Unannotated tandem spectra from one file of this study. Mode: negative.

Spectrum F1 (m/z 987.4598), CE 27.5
strong (>30%): 296.069 311.093
medium (5-30%): 295.061 297.073 312.096
weak (<5%): 117.034 175.040 177.020 267.066 268.073

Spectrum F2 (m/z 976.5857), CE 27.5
strong (>30%): 222.047 326.870 332.101 621.207 873.602

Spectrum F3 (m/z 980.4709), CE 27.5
strong (>30%): 71.014 88.988 109.028 125.024 139.945 209.118 300.998 605.839 609.170

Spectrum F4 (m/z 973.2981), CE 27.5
strong (>30%): 433.078 539.213
medium (5-30%): 123.009 125.025 151.004 169.014 255.030 271.025 300.028 301.034 540.217
weak (<5%): 71.014 95.014 107.014 111.009 136.988 139.004 140.013 141.019 168.007 170.018 211.025 243.031 271.047 313.058 331.067 434.081 537.199 538.201

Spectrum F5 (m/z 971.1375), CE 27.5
strong (>30%): 299.991 315.015 491.047
medium (5-30%): 300.995 316.019 492.051
weak (<5%): 125.024 244.001 433.041 479.086

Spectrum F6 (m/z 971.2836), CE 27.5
strong (>30%): 169.014 211.025 271.047 300.028 433.077 537.198
medium (5-30%): 107.014 123.009 125.025 151.004 168.006 255.030 271.027 301.033 331.067 538.201
weak (<5%): 71.014 111.009 120.997 124.017 139.004 140.011 149.024 153.020 170.018 212.028 241.034 243.030 272.050 301.000 313.056 434.081 459.146 459.196 493.171 519.188

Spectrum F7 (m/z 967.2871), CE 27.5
strong (>30%): 169.014 211.025 271.047 300.028 301.035 447.093 519.187
medium (5-30%): 107.014 125.025 151.004 168.006 255.030 271.024 331.067 448.096 520.189
weak (<5%): 109.030 111.009 121.030 123.010 124.017 136.989 139.004 140.012 163.004 165.020 167.036 170.018 178.999 212.029 227.036 243.030 272.054 301.001 302.039 332.072

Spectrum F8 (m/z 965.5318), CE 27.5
strong (>30%): 183.139 227.129
medium (5-30%): 165.128 209.118 228.132
weak (<5%): 111.082 129.019 184.142

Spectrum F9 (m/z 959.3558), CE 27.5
strong (>30%): 523.219
medium (5-30%): 123.009 125.025 151.004 169.014 524.222
weak (<5%): 71.014 79.019 95.014 101.025 107.014 111.009 136.988 139.004 140.012 141.020 167.035 168.007 271.046 273.077

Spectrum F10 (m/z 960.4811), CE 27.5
strong (>30%): 71.014 88.988 113.024 125.024 211.134 223.134 293.213 293.805 300.999 397.132 471.347 472.350 487.344
medium (5-30%): 270.818 392.213 484.463

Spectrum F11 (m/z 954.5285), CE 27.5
strong (>30%): 69.878
medium (5-30%): 223.769 279.029 282.025 679.321 855.473 925.046

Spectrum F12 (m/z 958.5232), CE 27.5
strong (>30%): 80.965 710.386
medium (5-30%): 79.958 274.834 545.515 863.345

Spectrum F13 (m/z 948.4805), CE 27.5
strong (>30%): 300.999 465.522 466.026 471.349 472.350
medium (5-30%): 209.119 275.020 553.610 774.113 853.516

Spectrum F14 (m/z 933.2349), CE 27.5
strong (>30%): 95.952 96.960 307.086
medium (5-30%): 79.957 227.129 308.089
weak (<5%): 99.009 125.097 183.139 206.062 207.068 238.051 300.999

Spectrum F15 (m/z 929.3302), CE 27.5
strong (>30%): 557.224
medium (5-30%): 123.009 125.025 169.014 211.025 271.046 558.227
weak (<5%): 71.014 95.014 107.014 111.009 121.030 139.004 140.012 151.004 168.006 371.097

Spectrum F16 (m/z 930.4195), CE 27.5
strong (>30%): 125.025 300.999
medium (5-30%): 65.947 77.891 131.025 209.118 339.893 492.278 529.481

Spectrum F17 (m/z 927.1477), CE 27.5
strong (>30%): 300.999 316.022 625.141
medium (5-30%): 178.999 271.025 287.020 317.027 626.145
weak (<5%): 124.017 137.024 151.004 185.024 201.019 203.035 214.027 229.014 242.022 243.029 245.009 257.010 259.025 270.017 272.028 283.996 288.026 299.993 302.002 315.015

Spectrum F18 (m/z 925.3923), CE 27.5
strong (>30%): 88.988
weak (<5%): 87.009 89.025 209.118

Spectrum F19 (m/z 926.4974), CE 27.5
strong (>30%): 90.976 209.117 396.085 660.305 883.508

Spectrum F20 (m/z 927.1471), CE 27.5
strong (>30%): 300.999 316.022 625.141
medium (5-30%): 271.025 287.020 317.027 626.145
weak (<5%): 124.017 151.004 152.012 164.012 178.999 185.025 201.019 214.027 229.015 242.022 243.029 245.009 259.024 270.017 272.028 283.996 288.026 299.991 302.003 315.015

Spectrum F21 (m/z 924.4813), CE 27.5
strong (>30%): 71.014 76.994 101.024 142.820 165.958 207.103 255.233 445.186 635.017

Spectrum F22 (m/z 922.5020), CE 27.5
strong (>30%): 109.026 116.929 551.949 756.684

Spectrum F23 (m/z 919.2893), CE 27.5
strong (>30%): 125.025 169.014 477.141
medium (5-30%): 107.014 123.009 148.053 151.004 163.040 163.077 193.087 300.999 313.057 478.144
weak (<5%): 71.014 95.014 96.960 101.024 111.009 119.050 121.030 123.045 135.045 139.004 140.012 151.040 168.007 170.018 178.064 183.030 231.029 249.041 275.020 279.125 301.034 337.021 507.149

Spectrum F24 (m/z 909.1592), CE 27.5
strong (>30%): 300.999 477.031
medium (5-30%): 302.003 478.035
weak (<5%): 125.025 185.024 201.019 229.015 245.009 249.041 257.010 275.020 283.997 285.004 299.991 312.999 431.027 455.103

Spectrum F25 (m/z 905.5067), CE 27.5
strong (>30%): 503.339
medium (5-30%): 485.327 504.342
weak (<5%): 71.014 96.960 116.928 125.025 197.119 209.118 211.135 300.998 327.217 401.197 453.300 486.330

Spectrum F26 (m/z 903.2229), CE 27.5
strong (>30%): 96.960 307.086
medium (5-30%): 308.089
weak (<5%): 73.030 79.957 87.045 227.129 263.095

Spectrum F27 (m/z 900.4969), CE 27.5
strong (>30%): 78.959 80.965 96.960 116.929 125.025 127.962 171.102 178.056 209.119 275.022 277.217 300.999 471.344

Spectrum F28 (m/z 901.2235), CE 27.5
strong (>30%): 96.960 291.091
weak (<5%): 79.957 211.134 292.094

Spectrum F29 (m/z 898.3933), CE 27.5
strong (>30%): 62.985 209.118 210.122 237.055 245.819 397.133 898.394
medium (5-30%): 96.959 127.857 170.843

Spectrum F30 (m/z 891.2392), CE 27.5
strong (>30%): 135.045 151.004 287.056 367.013
medium (5-30%): 65.003 96.960 107.014 368.016
weak (<5%): 83.014 109.030 125.025 136.049 152.007 169.014 215.002 288.060 291.091

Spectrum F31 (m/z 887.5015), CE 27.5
strong (>30%): 209.118
medium (5-30%): 210.122 213.150 227.129 253.093
weak (<5%): 61.988 71.014 81.035 83.050 89.024 101.025 113.025 163.113 165.128 183.139 195.139 199.134 214.153 228.133 235.083 445.209 637.321 655.336

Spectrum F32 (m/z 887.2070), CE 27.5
strong (>30%): 329.140 439.107
medium (5-30%): 79.957 96.960 269.082 299.092 311.093 314.116 326.116 341.139 440.110
weak (<5%): 121.030 255.103 281.083 283.098 307.085 312.097 315.120 325.108 327.120 330.144 342.144 409.097

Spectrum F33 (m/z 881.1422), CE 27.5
strong (>30%): 300.999
medium (5-30%): 302.002 579.136
weak (<5%): 173.024 185.025 201.020 229.014 245.009 255.031 257.009 271.025 283.997 299.991 300.028 580.139

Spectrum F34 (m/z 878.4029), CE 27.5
strong (>30%): 61.988
weak (<5%): 88.988

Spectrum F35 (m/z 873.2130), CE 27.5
strong (>30%): 96.960 307.086
medium (5-30%): 209.118 227.129
weak (<5%): 72.993 79.957 93.071 125.024 137.061 147.118 228.132 245.085 249.080 263.059 289.075 300.999 308.089

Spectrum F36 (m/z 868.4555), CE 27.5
strong (>30%): 61.988
weak (<5%): 79.957 96.960

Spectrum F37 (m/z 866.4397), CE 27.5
strong (>30%): 61.988

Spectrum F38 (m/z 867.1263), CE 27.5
strong (>30%): 300.999
medium (5-30%): 300.028 302.002 433.078 565.120
weak (<5%): 145.030 151.003 173.024 185.025 201.019 229.014 245.009 255.030 257.009 271.025 283.996 299.992 434.082 566.122

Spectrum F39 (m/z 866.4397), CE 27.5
strong (>30%): 61.988

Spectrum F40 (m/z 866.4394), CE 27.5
strong (>30%): 61.988

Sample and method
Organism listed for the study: Syzygium hancei
Instrument: Q Exactive
Title: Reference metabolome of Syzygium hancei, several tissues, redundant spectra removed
